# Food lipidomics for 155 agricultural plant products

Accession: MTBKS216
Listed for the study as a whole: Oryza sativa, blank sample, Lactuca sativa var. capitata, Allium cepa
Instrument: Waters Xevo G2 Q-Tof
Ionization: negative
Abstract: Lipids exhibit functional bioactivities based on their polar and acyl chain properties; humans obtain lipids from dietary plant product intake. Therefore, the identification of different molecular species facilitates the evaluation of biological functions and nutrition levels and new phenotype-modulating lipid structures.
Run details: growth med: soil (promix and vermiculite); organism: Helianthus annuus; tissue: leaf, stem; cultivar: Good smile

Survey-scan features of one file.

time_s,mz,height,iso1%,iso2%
339,691.451,2.1e2,-,-
339,843.614,5.0e2,-,-
339,729.628,3.1e2,-,-
339,953.530,2.2e2,-,-
340,873.625,6.8e2,-,-
340,740.630,2.3e2,-,-
340,895.660,2.2e2,-,-
342,768.637,6.0e2,-,-
342,769.640,5.3e2,-,-
342,770.627,4.0e2,-,-
342,1399.235,2.7e2,-,-
342,754.622,1.8e2,-,-
343,144.880,3.8e2,-,-
343,767.632,2.1e2,-,-
343,485.290,2.0e2,-,-
343,1080.737,1.8e2,-,-
343,671.464,7.0e2,-,-
343,113.001,2.2e2,-,-
344,799.642,3.9e2,-,-
344,810.592,3.3e2,-,-
344,795.631,3.2e2,-,-
344,985.726,3.0e2,-,-
344,142.882,1.6e2,-,-
344,798.610,6.7e2,-,-
344,826.629,5.9e2,-,-
344,956.708,3.3e2,-,-
344,1079.734,2.0e2,-,-
345,984.692,6.6e2,-,-
345,559.472,4.9e2,-,-
345,672.473,3.6e2,-,-
345,884.632,2.8e2,-,-
346,589.515,6.1e2,-,-
346,960.721,2.4e2,-,-
346,1033.685,1.6e2,-,-
346,910.696,3.9e2,-,-
347,955.740,2.9e2,-,-
347,694.468,2.3e2,-,-
348,1064.716,2.7e2,-,-
348,124.050,2.4e2,-,-
348,1012.567,1.9e2,-,-
348,911.671,1.5e2,-,-
348,696.469,3.4e2,-,-
348,898.645,3.4e2,-,-
348,1125.705,3.0e2,-,-
348,590.530,2.9e2,-,-
348,137.008,1.7e2,-,-
348,495.482,4.8e2,-,-
348,697.478,3.9e2,-,-
348,970.674,3.7e2,-,-
348,969.697,3.0e2,-,-
348,101.936,1.9e2,-,-
348,1003.761,1.7e2,-,-
349,951.515,3.8e2,-,-
349,1007.745,3.2e2,-,-
349,968.577,2.6e2,-,-
349,110.033,1.7e2,-,-
349,825.615,7.0e2,-,-
349,968.669,6.7e2,-,-
349,693.454,6.3e2,-,-
349,1079.743,6.5e2,-,-
349,798.601,6.3e2,-,-
349,485.283,2.6e2,-,-
349,106.039,1.5e2,-,-
349,496.489,2.6e2,-,-
349,159.977,2.1e2,-,-
350,873.650,4.2e2,-,-
350,860.623,3.4e2,-,-
350,670.470,2.2e2,-,-
350,1132.706,1.6e2,-,-
350,843.606,4.8e2,-,-
350,844.621,3.2e2,-,-
350,545.464,3.2e2,-,-
350,850.627,1.9e2,-,-
350,840.588,4.3e2,-,-
350,1007.728,2.6e2,-,-
350,910.585,2.3e2,-,-
350,545.453,4.3e2,-,-
350,888.663,2.6e2,-,-
350,903.703,2.2e2,-,-
351,682.643,5.5e2,-,-
351,797.616,4.4e2,-,-
351,144.883,3.2e2,-,-
351,938.539,7.4e2,-,-
351,898.660,3.6e2,-,-
351,698.625,3.0e2,-,-
351,968.711,1.9e2,-,-
351,872.623,6.9e2,67,-
351,780.608,5.0e2,59,-
351,902.717,3.3e2,-,-
351,793.431,3.2e2,-,-
351,940.542,2.3e2,-,-
351,903.664,2.5e2,-,-
352,669.452,6.3e2,-,-
352,720.612,5.5e2,46,-
352,142.884,3.0e2,-,-
352,891.679,2.5e2,-,-
352,952.523,2.4e2,-,-
352,197.808,2.3e2,-,-
352,1081.740,2.1e2,-,-
352,715.610,1.9e2,-,-
